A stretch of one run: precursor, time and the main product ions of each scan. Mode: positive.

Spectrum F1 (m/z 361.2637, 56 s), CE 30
72.0319 5
75.1416 4
88.1123 7
102.5078 5
147.7562 6
160.7128 5
361.2666 100

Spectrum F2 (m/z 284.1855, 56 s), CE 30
84.0809 26
123.1163 40
127.1116 24
166.1214 23
166.1595 24
266.2135 21
279.8778 21
284.1894 100

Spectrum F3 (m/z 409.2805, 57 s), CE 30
117.8972 25
196.0711 35
212.8657 21
225.0779 20
252.1339 25
273.0299 24
279.8325 21
309.1917 48
312.3658 21
409.2795 100

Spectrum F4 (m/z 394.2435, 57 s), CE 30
113.0601 26
376.2597 35
377.2619 100

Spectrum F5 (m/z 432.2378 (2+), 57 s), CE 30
102.0912 43
119.0853 100
120.0888 65
123.1166 26
135.0803 29
136.0838 24
202.1074 44
334.7276 51
434.7802 56
435.2822 27

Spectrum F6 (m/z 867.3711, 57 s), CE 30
182.8913 3
184.0724 22
437.1955 6
453.1671 100
454.1714 6

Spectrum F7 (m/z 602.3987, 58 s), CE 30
102.0913 40
103.0946 13
184.1698 27
185.1728 18
216.1233 29
217.1266 21
218.1273 13
299.2046 19
300.2059 11
602.4004 100

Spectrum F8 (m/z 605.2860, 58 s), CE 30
119.0855 6
157.4754 2
191.0813 100
195.7983 2

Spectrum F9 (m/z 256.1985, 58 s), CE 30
95.0860 53
102.0915 61
109.1014 59
111.0442 50
111.0806 61
123.1169 100
193.1397 64
194.1904 79
206.1651 62
238.2170 64

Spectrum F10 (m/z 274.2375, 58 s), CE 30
102.0912 100
111.0803 47
113.0591 56
123.1165 37
173.1294 52
193.1214 59
211.1331 35
221.1160 44
239.1275 65
274.2390 71

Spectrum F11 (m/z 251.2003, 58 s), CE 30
109.1010 73
113.0961 35
121.1014 58
127.1116 43
135.1171 56
147.1169 36
149.1322 41
191.1428 33
191.1796 33
251.2031 100

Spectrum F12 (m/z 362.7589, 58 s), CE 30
85.8833 52
102.0913 87
123.1168 100
320.1875 56
362.7588 64

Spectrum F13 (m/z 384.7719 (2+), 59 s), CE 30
102.0911 42
123.1166 14
202.1072 8
234.1775 16
284.6832 12
314.7124 9
334.7275 49
335.2290 15
384.7719 100
585.3740 23

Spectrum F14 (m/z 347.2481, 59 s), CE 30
58.4084 4
85.2173 4
187.3173 4
258.6760 4
347.2504 100

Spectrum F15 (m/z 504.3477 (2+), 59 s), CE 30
123.1161 22
140.1433 29
202.1073 16
334.7273 45
335.2297 16
341.2438 22
485.2846 13
504.3487 100
585.3732 20
824.5255 31

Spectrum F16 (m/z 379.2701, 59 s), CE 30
65.4770 8
121.5797 8
142.4043 9
161.7143 9
169.9520 9
196.0728 11
379.2705 100

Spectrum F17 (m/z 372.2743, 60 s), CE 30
59.9268 15
85.0286 14
88.1121 35
215.1171 23
216.1250 17
232.1454 44
265.1597 16
272.1763 39
372.2688 100

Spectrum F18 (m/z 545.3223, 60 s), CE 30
131.1178 100
132.1393 4
267.1856 4
493.3502 4

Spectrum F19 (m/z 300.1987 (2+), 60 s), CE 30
88.9624 49
97.0649 62
99.0441 69
99.0804 100
113.0961 90
164.3334 52
167.1060 57
227.1444 56
277.8849 53
392.5057 51

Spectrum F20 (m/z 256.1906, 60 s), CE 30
93.9835 42
111.0438 100
111.0803 45
123.1169 58
123.1569 41
127.1114 66
128.1148 51
238.1857 41
238.2163 56
256.1928 88

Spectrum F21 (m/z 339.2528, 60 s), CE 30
109.1017 100
111.0808 83
123.1171 90
125.0963 71
127.1114 98
214.7949 64
298.1898 70
321.2403 80

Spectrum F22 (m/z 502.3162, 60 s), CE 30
72.0806 3
88.1119 100
89.1072 3
129.0545 3

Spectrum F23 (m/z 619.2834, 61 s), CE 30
164.0395 11
184.0727 4
205.0792 100

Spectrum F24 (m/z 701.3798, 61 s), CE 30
133.0762 4
184.0737 12
185.0758 2
287.1329 3
287.1753 100
288.1783 4
437.1865 2

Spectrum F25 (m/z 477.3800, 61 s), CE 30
102.1275 100
103.1313 2
119.0853 2

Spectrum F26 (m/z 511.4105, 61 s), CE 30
61.0400 11
64.0719 12
97.0759 18
139.8966 11
155.8029 11
163.0630 11
184.1694 100
210.2221 90
390.3031 13
511.4125 75

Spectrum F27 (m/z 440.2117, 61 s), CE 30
88.1116 6
94.8980 4
207.0312 4
440.2101 100

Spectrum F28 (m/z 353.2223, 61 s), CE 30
81.8732 58
123.0808 81
161.8935 47
162.1283 100
183.1389 64
191.9901 55
244.1600 55

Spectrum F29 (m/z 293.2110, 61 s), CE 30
247.1556 61
275.1994 69
293.2126 100

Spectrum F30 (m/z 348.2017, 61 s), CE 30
113.0594 76
239.9147 87
297.1286 100
314.1703 83

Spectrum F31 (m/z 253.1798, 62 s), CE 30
83.0495 47
95.0858 58
109.1011 60
121.1015 56
125.0959 57
177.1277 54
179.1060 45
193.1579 50
235.1706 100
253.1826 71

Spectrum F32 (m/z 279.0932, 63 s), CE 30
56.9669 10
64.9070 11
88.1116 9
149.0235 37
279.0917 100

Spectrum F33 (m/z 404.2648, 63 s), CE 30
57.9888 64
78.8802 54
79.0073 58
88.1121 100
115.0754 62
214.1689 52
331.1291 81

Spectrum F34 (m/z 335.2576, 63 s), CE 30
101.0588 100
166.9418 83

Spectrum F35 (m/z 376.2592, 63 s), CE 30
97.9225 35
167.2068 36
206.0262 34
209.1301 42
294.1890 81
302.1871 46
303.1892 100
376.2615 68

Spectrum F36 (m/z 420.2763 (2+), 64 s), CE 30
123.1167 48
202.1075 38
212.1640 21
216.1228 68
312.7145 100
313.2159 45
341.2435 13
376.2595 73
420.2741 49
541.3494 38

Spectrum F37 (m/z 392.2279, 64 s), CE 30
149.0230 3
376.2595 100

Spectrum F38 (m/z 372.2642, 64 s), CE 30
88.1119 34
123.1169 14
215.1191 14
232.1451 33
272.1765 48
372.2646 100

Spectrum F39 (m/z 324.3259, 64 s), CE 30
123.0801 5
277.8044 4
314.1021 4
324.3264 100

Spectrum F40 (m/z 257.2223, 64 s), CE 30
73.0760 61
85.0761 100
109.1010 91
111.0802 59
125.0956 79
137.1329 60
143.1063 58
149.1333 83
171.1021 78
257.2252 98

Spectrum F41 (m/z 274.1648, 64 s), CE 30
111.0803 59
113.0596 61
211.1337 61
239.1281 100
262.1013 44

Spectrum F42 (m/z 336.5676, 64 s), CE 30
97.0648 79
101.0597 52
115.0757 56
123.1168 100
171.1265 70
184.1349 56
202.1087 78
326.0393 51

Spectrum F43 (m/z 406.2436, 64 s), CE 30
87.9519 81
127.7489 84
135.8423 100

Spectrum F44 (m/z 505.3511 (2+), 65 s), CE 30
123.1171 30
140.1433 47
202.1077 32
334.7274 25
335.2284 50
354.2567 28
454.8064 40
505.3525 100
586.3807 28
825.5292 25

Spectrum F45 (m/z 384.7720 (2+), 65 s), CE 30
88.1120 15
102.0912 43
123.1168 15
234.1775 17
284.6847 15
314.7116 10
334.7284 57
335.2300 23
384.7729 100
585.3776 10

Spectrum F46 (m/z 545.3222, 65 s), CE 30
131.1177 100
189.6160 2
221.6742 2
241.7963 2

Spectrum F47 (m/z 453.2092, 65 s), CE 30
84.0805 24
109.9987 18
133.8937 16
283.1135 92
299.2067 100
371.0528 20
381.1885 42

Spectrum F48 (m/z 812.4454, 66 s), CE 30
184.0731 15
398.1725 3
398.2412 100
398.3092 2
399.2453 5

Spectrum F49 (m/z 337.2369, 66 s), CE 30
84.0811 53
109.1015 49
123.1170 100
141.1385 36
171.1259 68
245.1480 39

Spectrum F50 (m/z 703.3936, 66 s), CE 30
184.0731 26
287.1776 4
288.1776 6
289.1907 100
290.1943 5
430.7756 3

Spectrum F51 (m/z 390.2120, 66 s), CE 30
52.0896 47
60.3633 44
81.8253 45
111.4207 43
113.0595 100
149.0237 53
232.1835 58

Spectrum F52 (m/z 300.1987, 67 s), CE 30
56.0265 71
67.0259 87
166.0808 75
234.1791 87
265.2165 100

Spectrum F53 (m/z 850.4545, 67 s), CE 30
184.0735 2
437.1934 100

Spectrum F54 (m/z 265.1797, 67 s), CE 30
97.1014 92
166.9754 89
202.0762 100
222.1078 99
265.1775 96

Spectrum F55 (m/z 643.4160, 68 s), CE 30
73.9925 16
116.1071 23
123.1168 25
184.0735 28
216.1231 35
228.1954 34
298.2014 46
333.1007 16
499.3001 49
643.4184 100

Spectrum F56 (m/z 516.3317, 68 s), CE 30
102.1275 100

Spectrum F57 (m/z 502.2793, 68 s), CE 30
88.1120 100

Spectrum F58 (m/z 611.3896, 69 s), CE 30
167.0199 14
284.1862 21
529.3129 25
545.6164 15
611.3900 100

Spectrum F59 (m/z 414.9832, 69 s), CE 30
119.0854 100
135.0801 3

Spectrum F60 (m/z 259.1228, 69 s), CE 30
189.0486 6
193.0780 5
203.0637 100
204.0720 7
259.1239 17

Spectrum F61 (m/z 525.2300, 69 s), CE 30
59.0602 16
111.0915 16
355.1368 13
525.2273 100

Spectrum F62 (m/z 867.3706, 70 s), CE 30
184.0728 16
437.1933 21
438.2005 2
453.1677 100
453.2515 3
454.1699 5
800.4802 2

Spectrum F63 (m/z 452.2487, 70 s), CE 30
210.0875 58
250.2435 68
280.2639 76
283.1155 87
286.7359 64
298.2012 100

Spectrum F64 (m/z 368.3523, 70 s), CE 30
62.0599 18
92.9816 11
334.1462 11
368.3542 100

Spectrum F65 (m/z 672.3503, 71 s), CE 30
86.0963 4
109.0087 3
111.9566 3
184.0731 100
184.0932 6
336.3020 3

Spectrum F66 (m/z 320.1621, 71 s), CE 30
65.0793 21
120.0575 100
123.1166 23
132.8617 20
205.1024 25

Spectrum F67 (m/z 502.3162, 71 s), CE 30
88.1120 100

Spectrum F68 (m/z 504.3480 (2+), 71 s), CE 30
113.0595 19
119.0858 10
123.1171 14
140.1435 16
334.7267 23
341.2456 14
353.7555 16
454.3055 15
504.3483 100
585.3752 12

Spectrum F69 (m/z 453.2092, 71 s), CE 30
117.9843 22
138.8751 21
146.1192 19
283.1155 100
381.1914 63
397.2177 18

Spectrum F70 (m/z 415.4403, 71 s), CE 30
119.0854 100
120.0887 5
135.0804 2

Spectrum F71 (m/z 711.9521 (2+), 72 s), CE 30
147.5884 11
184.0728 100
320.3283 11
353.7550 12
412.2201 12
437.1941 14
504.3494 40
504.8550 18
629.3295 14
1103.0195 12

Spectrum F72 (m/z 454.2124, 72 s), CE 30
191.1829 85
268.2756 100
350.0577 87

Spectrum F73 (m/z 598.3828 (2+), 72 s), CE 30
184.1695 45
202.1071 18
216.1234 13
298.1993 13
385.2686 15
447.7867 18
598.3828 100
729.4339 12
1012.5935 36
1013.6050 16

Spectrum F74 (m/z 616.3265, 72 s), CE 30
68.2709 11
78.0300 10
82.5551 9
84.2418 9
86.1960 13
101.6461 9
137.4735 9
184.0734 20
202.1232 100

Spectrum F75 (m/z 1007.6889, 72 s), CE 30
163.8076 11
184.0738 24
184.1692 30
190.0649 11
341.2420 14
423.3212 14
717.3014 12
1007.6881 100

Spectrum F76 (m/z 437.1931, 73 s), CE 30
303.1199 1
437.1932 100

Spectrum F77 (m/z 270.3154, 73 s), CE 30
158.1906 1
270.3153 100

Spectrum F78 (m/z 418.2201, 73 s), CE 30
119.0853 100
120.0887 87
121.0919 23
122.0957 3
136.0844 3

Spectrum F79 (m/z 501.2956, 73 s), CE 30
87.0915 16
88.1119 100

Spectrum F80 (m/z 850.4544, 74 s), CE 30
184.0725 2
437.1934 100

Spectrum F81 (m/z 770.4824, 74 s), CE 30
127.1624 10
184.0728 100
236.7713 9
430.0214 11

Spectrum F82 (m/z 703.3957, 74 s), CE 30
170.3436 10
184.0736 67
289.1909 100
639.2722 10

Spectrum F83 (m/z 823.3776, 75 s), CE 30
92.0654 2
184.0741 17
236.8062 3
407.1701 3
437.1168 4
437.1934 100
438.2009 5
448.7009 3
651.5864 3
663.1046 3

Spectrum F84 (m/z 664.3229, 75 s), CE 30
72.9103 19
84.9040 21
98.0948 19
184.0723 100
213.9666 19
471.9908 24
484.2968 27
495.2633 37
496.2737 21
551.3314 26

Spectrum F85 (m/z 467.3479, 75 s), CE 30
76.8982 53
87.8671 67
88.1122 100
184.1682 70
185.1736 66
386.2721 82

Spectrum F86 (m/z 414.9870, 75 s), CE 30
119.0854 100
135.0802 3

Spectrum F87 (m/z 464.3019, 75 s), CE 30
81.0704 37
123.1169 88
216.1236 100
250.1292 51
260.1481 52
272.1668 43
306.6965 49
356.7393 42
414.2563 40
414.7606 40

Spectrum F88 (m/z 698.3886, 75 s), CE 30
119.0861 10
132.8782 7
184.0732 100
185.0787 8
189.1180 6
437.1898 6
598.3015 14
698.3961 17

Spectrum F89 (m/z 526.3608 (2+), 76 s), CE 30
123.1167 13
202.1072 10
284.1865 7
334.7288 8
375.7651 15
385.2691 10
485.2855 7
526.3604 100
868.5502 40
869.5548 18

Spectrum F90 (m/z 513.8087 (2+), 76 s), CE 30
119.0852 76
123.1167 79
184.0739 46
202.1070 34
216.1229 74
334.7290 50
360.1663 31
406.7480 47
513.8093 100
843.4575 32

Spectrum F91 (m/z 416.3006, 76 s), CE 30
119.0853 100
120.0887 58
135.0804 2

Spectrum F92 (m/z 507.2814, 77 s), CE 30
88.1121 84
88.9675 48
95.0853 51
236.1021 100
387.7795 50
390.1013 52

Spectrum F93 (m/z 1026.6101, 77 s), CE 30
123.1167 22
184.1700 24
202.1085 14
216.1233 30
298.2022 11
360.1651 13
385.2681 16
467.3477 10
725.4220 13
1026.6100 100

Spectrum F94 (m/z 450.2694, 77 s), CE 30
88.1123 75
119.0853 48
234.4666 34
278.2477 100

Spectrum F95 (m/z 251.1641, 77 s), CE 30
81.0701 65
109.0646 100
123.0799 77
137.0973 61
180.1519 56
181.8242 73

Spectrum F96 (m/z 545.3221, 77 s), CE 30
100.9730 3
119.0857 9
131.1176 100
517.9200 3

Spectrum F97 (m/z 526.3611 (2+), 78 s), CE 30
123.1167 44
202.1071 29
284.1858 24
376.2666 48
385.2719 28
526.3613 23
527.8618 30
868.5490 33
869.5561 100
870.5610 41

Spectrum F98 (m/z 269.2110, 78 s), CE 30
52.0282 56
61.9924 68
69.0700 91
97.1014 56
107.0863 57
109.1008 74
115.0754 78
123.0800 75
123.1168 100
137.1322 79

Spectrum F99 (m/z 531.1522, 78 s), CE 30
116.1072 55
119.0850 55
170.1546 82
209.0118 68
263.0056 68
277.8425 39
307.0477 47
455.3694 41
469.1194 63
471.1340 100

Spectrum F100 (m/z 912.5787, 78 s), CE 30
184.0733 74
184.1690 42
246.1331 32
285.1786 11
328.2123 17
385.2700 11
467.3523 12
529.3136 16
611.3923 15
912.5766 100

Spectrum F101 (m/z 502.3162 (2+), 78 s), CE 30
113.0595 100
118.1228 30
123.1169 20
140.1433 20
334.7268 25
335.2294 15
454.3055 26
504.3509 84
504.8537 57
505.3572 20

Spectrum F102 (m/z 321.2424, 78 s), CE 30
57.0049 73
75.0116 67
123.1162 91
151.1121 100
187.7764 56
303.2325 60
321.2457 74

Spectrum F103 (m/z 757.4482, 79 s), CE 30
123.1166 16
159.0656 9
166.1597 9
184.0729 40
216.1228 75
260.1495 93
298.2009 37
342.2320 8
499.3063 10
757.4485 100

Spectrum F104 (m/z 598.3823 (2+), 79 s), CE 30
184.1694 21
202.1081 10
216.1230 7
406.7504 9
447.7887 16
548.3381 21
598.3835 100
729.4195 11
1012.5993 22
1013.5915 14

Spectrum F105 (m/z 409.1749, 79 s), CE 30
50.9486 2
109.1010 4
318.7985 2
409.1744 100

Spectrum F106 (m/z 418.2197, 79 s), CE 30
59.0604 99
77.2514 85
97.0649 100
104.2700 100
111.4611 92
176.6096 86
183.5038 96
193.5548 83
267.4373 86
294.2285 87

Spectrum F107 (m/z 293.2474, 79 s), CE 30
63.7061 64
78.8447 75
79.1796 73
156.4821 63
293.2507 100

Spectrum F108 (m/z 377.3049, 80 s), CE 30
57.0334 90
59.0490 74
84.9055 76
97.0647 93
113.0590 82
121.1003 77
123.0804 100
139.1125 81
164.0759 72
257.0731 83

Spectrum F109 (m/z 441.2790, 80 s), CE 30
102.0914 53
119.0853 100
234.1783 55
302.1949 22

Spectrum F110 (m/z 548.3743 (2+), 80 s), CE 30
123.1168 16
146.1175 13
184.1698 9
356.7417 10
397.7800 18
478.3130 7
498.3304 14
498.8343 10
548.3732 100
912.5865 22

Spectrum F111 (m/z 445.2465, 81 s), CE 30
59.0603 100
119.0858 26
189.7732 10
230.2849 10
396.8280 11

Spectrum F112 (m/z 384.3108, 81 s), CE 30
88.1120 69
101.0451 26
119.0851 74
123.1168 52
152.9091 25
311.6909 27
384.3138 100

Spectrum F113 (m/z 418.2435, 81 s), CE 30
74.0964 33
88.1117 56
97.0650 41
119.0856 100
120.0889 84
151.9012 28
331.1292 31

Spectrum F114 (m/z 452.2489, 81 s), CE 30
99.0446 100
133.9883 77
166.0592 75
221.9256 72
280.2669 96
346.3695 78

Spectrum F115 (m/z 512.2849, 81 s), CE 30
64.0720 68
88.1120 100
89.0598 85
100.0825 66
130.1240 65
133.0867 95
183.9194 86
453.2107 69

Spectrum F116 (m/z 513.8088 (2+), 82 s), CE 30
123.1168 65
202.1077 32
216.1227 51
306.1998 18
334.7272 48
360.1651 35
406.7514 38
407.2494 28
463.7635 17
513.8111 100

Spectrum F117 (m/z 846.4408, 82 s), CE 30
101.9815 11
119.0857 23
155.8776 9
184.0734 100
215.2643 10

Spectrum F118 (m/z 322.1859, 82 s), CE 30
76.4431 91
98.8514 80
99.2726 76
117.2844 77
299.8428 100

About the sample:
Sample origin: Caenorhabditis elegans
Mass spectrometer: Thermo Orbitrap ID-X Tribrid
Genotype: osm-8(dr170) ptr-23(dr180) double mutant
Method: positive mode lipidomics, C18
Medium: NGM plates with OP50, 51 mM NaCl
Time: day 1 adult
Material: whole worms (day 1 adults)
Run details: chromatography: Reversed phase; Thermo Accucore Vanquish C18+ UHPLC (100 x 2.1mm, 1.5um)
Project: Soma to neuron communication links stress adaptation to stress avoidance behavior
